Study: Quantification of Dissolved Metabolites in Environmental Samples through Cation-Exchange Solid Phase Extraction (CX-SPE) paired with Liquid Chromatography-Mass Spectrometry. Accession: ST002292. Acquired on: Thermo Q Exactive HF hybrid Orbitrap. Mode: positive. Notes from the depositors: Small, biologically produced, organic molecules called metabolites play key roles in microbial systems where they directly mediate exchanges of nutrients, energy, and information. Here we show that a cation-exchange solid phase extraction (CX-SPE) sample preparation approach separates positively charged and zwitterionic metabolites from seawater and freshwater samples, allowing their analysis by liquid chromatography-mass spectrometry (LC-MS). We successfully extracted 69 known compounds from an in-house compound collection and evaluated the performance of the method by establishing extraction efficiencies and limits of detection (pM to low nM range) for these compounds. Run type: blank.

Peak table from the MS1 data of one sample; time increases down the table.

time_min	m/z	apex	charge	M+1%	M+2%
10.28	132.056	1.7e4	-	-	-
10.28	134.081	1.5e4	-	-	-
10.28	86.072	1.4e4	-	-	-
10.29	314.018	3.9e4	-	-	-
10.29	475.143	1.8e4	-	-	-
10.29	470.206	1.8e4	-	-	-
10.29	217.107	1.6e4	-	-	-
10.29	215.103	1.6e4	-	-	-
10.29	142.004	1.5e4	-	-	-
10.29	216.066	1.4e4	-	-	-
10.31	126.077	2.6e4	-	-	-
10.31	98.097	1.6e4	-	-	-
10.32	161.092	8.9e4	-	-	-
10.32	193.134	3.2e4	-	-	-
10.32	145.985	2.6e4	-	-	-
10.32	230.248	2.2e4	-	-	-
10.32	722.509	1.9e4	-	-	-
10.32	180.102	1.7e4	-	-	-
10.32	103.956	1.5e4	-	-	-
10.34	128.071	1.8e4	-	-	-
10.34	136.076	1.6e4	-	-	-
10.34	158.092	1.6e4	-	-	-
10.34	84.081	1.6e4	-	-	-
10.36	237.076	1.8e4	-	-	-
10.36	181.097	1.6e4	-	-	-
10.36	272.152	1.3e4	-	-	-
10.37	105.045	8.0e4	-	-	-
10.37	256.059	6.2e4	-	-	-
10.37	106.053	4.7e4	-	-	-
10.37	211.296	1.8e4	-	-	-
10.37	111.075	1.6e4	-	-	-
10.37	108.081	1.5e4	-	-	-
10.39	409.674	1.8e4	-	-	-
10.39	212.899	1.7e4	-	-	-
10.39	407.050	1.6e4	-	-	-
10.39	155.082	1.3e4	-	-	-
10.40	587.248	2.1e4	-	-	-
10.40	126.086	1.6e4	-	-	-
10.40	188.128	1.5e4	-	-	-
10.40	273.147	1.4e4	-	-	-
10.40	452.321	1.2e4	-	-	-
10.42	205.068	2.8e4	-	-	-
10.42	150.091	1.8e4	-	-	-
10.42	115.095	1.4e4	-	-	-
10.42	147.055	1.4e4	-	-	-
10.42	166.086	1.3e4	-	-	-
10.44	447.692	7.1e4	2	48	-
10.44	515.988	1.9e4	-	-	-
10.44	177.113	1.8e4	-	-	-
10.44	143.040	1.7e4	-	-	-
10.44	169.097	1.6e4	-	-	-
10.44	123.067	1.4e4	-	-	-
10.44	86.072	1.2e4	-	-	-
10.45	156.113	1.9e4	-	-	-
10.45	157.080	1.3e4	-	-	-
10.47	159.113	1.4e4	-	-	-
10.48	130.134	2.5e4	-	-	-
10.48	98.080	1.5e4	-	-	-
10.48	113.082	1.3e4	-	-	-
10.50	169.108	2.4e4	-	-	-
10.50	180.109	1.6e4	-	-	-
10.50	302.305	1.5e4	-	-	-
10.50	132.077	1.4e4	-	-	-
10.50	120.081	1.3e4	-	-	-
10.51	98.985	1.5e4	-	-	-
10.51	136.076	1.4e4	-	-	-
10.51	154.086	1.3e4	-	-	-
10.51	525.106	1.3e4	-	-	-
10.53	313.143	2.5e4	-	-	-
10.53	316.015	1.7e4	-	-	-
10.53	209.013	1.4e4	-	-	-
10.55	242.223	2.6e4	-	-	-
10.55	353.207	1.9e4	-	-	-
10.55	122.060	1.5e4	-	-	-
10.55	340.041	1.5e4	-	-	-
10.55	210.113	1.3e4	-	-	-
10.55	162.113	1.3e4	-	-	-
10.56	506.039	1.5e4	-	-	-
10.56	86.097	1.5e4	-	-	-
10.56	181.097	1.3e4	-	-	-
10.58	164.093	1.6e4	-	-	-
10.58	155.082	1.3e4	-	-	-
10.59	126.077	2.9e4	-	-	-
10.59	141.077	2.0e4	-	-	-
10.59	369.101	2.0e4	-	-	-
10.59	179.093	1.9e4	-	-	-
10.59	181.109	1.8e4	-	-	-
10.59	180.113	1.7e4	-	-	-
10.59	142.061	1.3e4	-	-	-
10.59	281.150	1.2e4	-	-	-
10.59	185.140	1.2e4	-	-	-
10.61	89.060	1.9e4	-	-	-
10.61	273.147	1.5e4	-	-	-
10.61	137.071	1.4e4	-	-	-
10.63	173.129	2.6e4	-	-	-
10.63	335.978	1.8e4	-	-	-
10.63	368.601	1.6e4	-	-	-
10.63	186.222	1.5e4	-	-	-
10.66	96.056	6.2e4	-	-	-
10.66	144.081	2.4e4	-	-	-
10.66	135.067	2.1e4	-	-	-
10.66	106.066	2.1e4	-	-	-
10.66	120.081	1.9e4	-	-	-
10.66	153.102	1.9e4	-	-	-
10.67	112.062	6.1e4	-	-	-
10.67	120.056	3.7e4	-	-	-
10.69	105.045	8.6e4	-	-	-
10.69	430.023	2.7e4	-	-	-
10.69	140.107	1.6e4	-	-	-
10.69	434.039	1.6e4	-	-	-
10.69	155.043	1.5e4	-	-	-
10.69	413.266	1.5e4	-	-	-
10.69	140.143	1.4e4	-	-	-
10.71	108.045	1.9e4	-	-	-
10.71	84.081	1.9e4	-	-	-
10.71	86.072	1.4e4	-	-	-
10.72	133.064	2.6e4	-	-	-
10.72	134.097	1.9e4	-	-	-
10.72	180.102	1.8e4	-	-	-
10.72	448.691	1.7e4	-	-	-
10.72	142.004	1.7e4	-	-	-
10.72	103.956	1.5e4	-	-	-
10.72	237.076	1.4e4	-	-	-
10.72	416.373	1.4e4	-	-	-
10.72	474.144	1.3e4	-	-	-
10.72	135.102	1.3e4	-	-	-
10.74	133.061	2.8e4	-	-	-
10.74	245.150	1.3e4	-	-	-
10.75	401.248	1.4e4	-	-	-
10.77	175.071	1.9e4	-	-	-
10.77	176.139	1.6e4	-	-	-
10.77	227.139	1.3e4	-	-	-
10.79	147.076	4.9e4	-	-	-
10.79	130.050	3.4e4	-	-	-
10.79	316.188	2.5e4	-	-	-
10.79	233.124	1.9e4	-	-	-
10.79	169.097	1.8e4	-	-	-
10.79	230.150	1.6e4	-	-	-
10.79	115.050	1.6e4	-	-	-
10.79	187.144	1.4e4	-	-	-
10.80	113.046	1.7e4	-	-	-
10.80	198.185	1.7e4	-	-	-
10.80	506.040	1.6e4	-	-	-
10.80	261.121	1.6e4	-	-	-
10.80	176.092	1.6e4	-	-	-
10.80	398.125	1.5e4	-	-	-
10.80	137.071	1.3e4	-	-	-
10.80	156.102	1.3e4	-	-	-
10.82	148.112	2.0e4	-	-	-
10.82	156.138	1.2e4	-	-	-
10.83	127.062	1.5e4	-	-	-
10.85	140.034	3.0e4	-	-	-
10.85	124.039	2.5e4	-	-	-
10.85	217.107	1.6e4	-	-	-
10.85	352.260	1.6e4	-	-	-
10.85	397.398	1.5e4	-	-	-
10.85	587.750	1.3e4	-	-	-
10.87	475.705	2.1e4	-	-	-
10.87	489.991	1.5e4	-	-	-
10.87	152.071	1.5e4	-	-	-
10.88	157.170	2.2e4	-	-	-
10.88	434.039	1.4e4	-	-	-
10.90	135.055	2.0e4	-	-	-
10.90	152.118	1.9e4	-	-	-
10.90	180.109	1.4e4	-	-	-
10.90	177.113	1.4e4	-	-	-
10.91	126.078	3.0e4	-	-	-
10.91	229.118	1.7e4	-	-	-
10.91	252.137	1.4e4	-	-	-
10.93	615.261	1.4e4	-	-	-
10.93	315.301	1.4e4	-	-	-
10.93	114.055	1.3e4	-	-	-
10.93	245.150	1.3e4	-	-	-
10.95	105.045	7.8e4	-	-	-
10.96	181.170	1.6e4	-	-	-
10.98	64.016	1.0e5	-	-	-
10.98	77.039	1.7e4	-	-	-
10.98	401.248	1.2e4	-	-	-
11.00	413.266	1.5e4	-	-	-
11.01	275.278	1.9e4	-	-	-
11.01	279.903	1.7e4	-	-	-
11.01	170.096	1.5e4	-	-	-
11.01	195.088	1.5e4	-	-	-
11.01	186.222	1.3e4	-	-	-
11.03	291.069	2.7e4	-	-	-
11.03	354.026	1.5e4	-	-	-
11.03	126.086	1.5e4	-	-	-
11.03	302.305	1.4e4	-	-	-
11.03	181.097	1.2e4	-	-	-
11.04	98.985	1.7e4	-	-	-
11.04	135.067	1.6e4	-	-	-
11.04	67.030	1.4e4	-	-	-
11.06	150.112	1.6e4	-	-	-
11.06	115.050	1.6e4	-	-	-
11.08	88.022	1.7e4	-	-	-
11.08	207.124	1.4e4	-	-	-
11.08	68.050	1.3e4	-	-	-
11.08	249.123	1.3e4	-	-	-
11.09	140.057	2.8e4	-	-	-
11.09	86.072	1.7e4	-	-	-
11.09	402.016	1.5e4	-	-	-
11.09	102.075	1.5e4	-	-	-
11.09	127.062	1.4e4	-	-	-
11.11	246.134	1.8e4	-	-	-
11.11	169.097	1.3e4	-	-	-
11.11	304.175	1.2e4	-	-	-
11.12	105.045	7.9e4	-	-	-
11.12	179.065	3.4e4	-	-	-
11.12	150.014	2.6e4	-	-	-
11.12	170.118	2.0e4	-	-	-
11.12	250.178	1.8e4	-	-	-
11.12	407.050	1.5e4	-	-	-
11.12	164.136	1.4e4	-	-	-
11.12	132.056	1.3e4	-	-	-
11.12	152.071	1.3e4	-	-	-
11.12	344.228	1.3e4	-	-	-
11.12	89.060	1.3e4	-	-	-
11.14	261.121	1.7e4	-	-	-
11.14	142.004	1.3e4	-	-	-
11.14	251.223	1.3e4	-	-	-
11.14	186.952	1.3e4	-	-	-
11.14	188.128	1.3e4	-	-	-
11.14	210.113	1.3e4	-	-	-
11.16	98.097	1.4e4	-	-	-
11.17	88.040	1.5e4	-	-	-
11.17	134.118	1.4e4	-	-	-
11.19	165.991	1.4e4	-	-	-
11.20	207.018	5.8e4	-	-	-
11.20	193.002	4.4e4	-	-	-
11.20	194.997	2.0e4	-	-	-
11.20	144.113	1.5e4	-	-	-
11.20	401.248	1.4e4	-	-	-
11.20	154.086	1.3e4	-	-	-
11.22	180.982	1.7e4	-	-	-
11.22	135.055	1.6e4	-	-	-
11.22	105.034	1.3e4	-	-	-
11.24	564.144	2.4e4	-	-	-
11.24	180.109	1.5e4	-	-	-
11.24	173.071	1.5e4	-	-	-
11.24	411.261	1.4e4	-	-	-
11.24	113.046	1.3e4	-	-	-
11.25	132.077	4.2e4	-	-	-
11.25	159.113	1.9e4	-	-	-
11.25	338.870	1.7e4	-	-	-
11.25	153.102	1.4e4	-	-	-
11.25	399.891	1.3e4	-	-	-
11.27	453.015	4.4e4	-	-	-
11.27	229.199	2.0e4	-	-	-
11.27	352.259	1.6e4	-	-	-
11.27	88.096	1.6e4	-	-	-
11.27	136.076	1.5e4	-	-	-
11.27	169.097	1.4e4	-	-	-
11.27	103.051	1.2e4	-	-	-
11.28	586.125	2.2e4	-	-	-
11.30	397.020	8.8e4	-	-	-
11.30	141.047	5.5e4	-	-	-
11.30	431.033	4.9e4	-	-	-
11.30	315.301	1.4e4	-	-	-
11.32	608.107	1.9e4	-	-	-
11.33	355.060	2.2e4	-	-	-
11.33	369.101	1.7e4	-	-	-
11.35	352.059	3.8e4	-	-	-
11.35	474.997	3.1e4	-	-	-
11.35	419.001	2.9e4	-	-	-
11.35	217.107	1.6e4	-	-	-
11.36	371.092	2.4e4	-	-	-
11.36	112.040	2.0e4	-	-	-
11.36	236.081	1.7e4	-	-	-
11.36	302.305	1.3e4	-	-	-
11.38	84.081	1.5e4	-	-	-
11.38	120.081	1.4e4	-	-	-
11.38	474.893	1.4e4	-	-	-
11.41	353.207	1.7e4	-	-	-
11.41	149.060	1.4e4	-	-	-
11.41	156.102	1.3e4	-	-	-
11.41	536.165	1.3e4	-	-	-
11.44	150.014	2.7e4	-	-	-
11.44	210.998	2.3e4	-	-	-
11.44	128.118	1.9e4	-	-	-
11.44	74.080	1.3e4	-	-	-
11.46	225.087	1.7e4	-	-	-
11.46	99.067	1.4e4	-	-	-
11.46	123.067	1.3e4	-	-	-
11.46	67.030	1.2e4	-	-	-
11.48	129.139	1.5e4	-	-	-
11.48	229.118	1.4e4	-	-	-
11.48	176.139	1.4e4	-	-	-
11.49	103.956	1.8e4	-	-	-
11.49	134.118	1.3e4	-	-	-
11.49	88.040	1.3e4	-	-	-
11.51	362.023	4.1e4	-	-	-
11.51	165.991	1.6e4	-	-	-
11.51	153.102	1.4e4	-	-	-
11.51	141.077	1.3e4	-	-	-
11.53	133.063	2.6e4	-	-	-
11.53	421.173	1.3e4	-	-	-
11.54	137.071	1.7e4	-	-	-
11.56	229.199	1.2e4	-	-	-
11.58	105.045	7.6e4	-	-	-
11.58	106.053	4.0e4	-	-	-
11.58	213.094	3.6e4	-	-	-
11.58	139.098	1.9e4	-	-	-
11.58	169.109	1.4e4	-	-	-
11.59	130.098	1.8e4	-	-	-
11.59	179.093	1.7e4	-	-	-
11.59	152.118	1.6e4	-	-	-
11.59	68.050	1.5e4	-	-	-
11.59	150.091	1.4e4	-	-	-
11.59	155.093	1.3e4	-	-	-
11.59	177.113	1.2e4	-	-	-
11.61	209.154	1.7e4	-	-	-
11.61	207.124	1.4e4	-	-	-
11.62	181.108	1.5e4	-	-	-
11.66	146.092	5.9e4	-	-	-
11.66	145.097	3.7e4	-	-	-
11.67	116.082	2.2e4	-	-	-
11.67	130.050	1.9e4	-	-	-
11.67	158.081	1.4e4	-	-	-
11.67	128.071	1.3e4	-	-	-
11.67	88.096	1.3e4	-	-	-
11.69	105.045	7.3e4	-	-	-
11.69	148.060	6.5e4	-	-	-
11.69	181.170	1.5e4	-	-	-
11.71	396.916	2.3e4	-	-	-
11.71	67.030	1.5e4	-	-	-
11.74	90.055	8.0e4	-	-	-
11.74	76.040	5.1e4	-	-	-
11.74	352.260	1.3e4	-	-	-
11.74	150.113	1.2e4	-	-	-
11.75	158.986	1.7e4	-	-	-
11.75	164.107	1.6e4	-	-	-
11.75	86.097	1.5e4	-	-	-
11.75	349.994	1.5e4	-	-	-
11.75	74.080	1.3e4	-	-	-
11.77	178.986	3.7e4	-	-	-
11.77	313.996	2.2e4	-	-	-
11.80	116.082	1.6e4	-	-	-
11.82	103.051	4.4e4	-	-	-
11.82	381.110	1.3e4	-	-	-
11.84	209.013	2.3e4	-	-	-
11.84	222.950	1.6e4	-	-	-
11.84	113.046	1.3e4	-	-	-
11.85	132.077	2.5e4	-	-	-
11.87	365.106	7.1e4	-	-	-
11.87	291.069	2.0e4	-	-	-
11.87	399.891	1.9e4	-	-	-
11.87	369.101	1.7e4	-	-	-
11.87	139.098	1.6e4	-	-	-
11.88	245.079	5.3e4	-	-	-
11.88	245.150	1.5e4	-	-	-
11.88	120.081	1.4e4	-	-	-
11.88	144.081	1.4e4	-	-	-
11.88	86.072	1.4e4	-	-	-
11.88	107.967	1.3e4	-	-	-
11.88	134.097	1.3e4	-	-	-
11.90	97.051	1.3e4	-	-	-
11.92	149.060	1.8e4	-	-	-
11.92	358.844	1.4e4	-	-	-
11.95	422.869	1.6e4	-	-	-
11.95	160.080	1.4e4	-	-	-
11.95	88.040	1.4e4	-	-	-
11.95	156.138	1.3e4	-	-	-
11.96	150.113	1.3e4	-	-	-
11.98	134.045	3.8e4	-	-	-
11.98	150.091	1.3e4	-	-	-
12.00	178.009	1.6e4	-	-	-
12.00	239.149	1.4e4	-	-	-
12.00	137.107	1.3e4	-	-	-
12.01	294.952	7.5e4	-	-	-
12.01	232.912	1.7e4	-	-	-
12.01	280.900	1.4e4	-	-	-
12.03	198.085	7.1e4	-	-	-
12.03	400.888	6.5e4	1	28	-
12.03	139.988	5.0e4	-	-	-
12.03	397.398	1.8e4	-	-	-
12.03	130.098	1.6e4	-	-	-
12.03	478.865	1.4e4	-	-	-
12.03	166.086	1.3e4	-	-	-
12.05	360.150	3.0e4	-	-	-
12.05	152.118	1.4e4	-	-	-
12.05	317.997	1.3e4	-	-	-
12.06	82.945	4.0e4	-	-	-
12.06	89.060	1.5e4	-	-	-
12.06	229.199	1.4e4	-	-	-
12.06	67.030	1.3e4	-	-	-
12.06	414.839	1.2e4	-	-	-
12.08	294.876	1.3e4	-	-	-
12.09	140.959	7.2e4	-	-	-
12.09	336.862	2.4e4	-	-	-
12.09	279.903	2.1e4	-	-	-
12.09	369.101	1.5e4	-	-	-
12.09	115.050	1.5e4	-	-	-
12.09	340.042	1.4e4	-	-	-
12.09	316.014	1.4e4	-	-	-
12.11	382.877	2.7e4	-	-	-
12.11	438.830	1.7e4	-	-	-
12.11	82.049	1.4e4	-	-	-
12.11	180.102	1.3e4	-	-	-
12.13	323.057	7.0e4	-	-	-
12.13	227.212	3.3e4	-	-	-
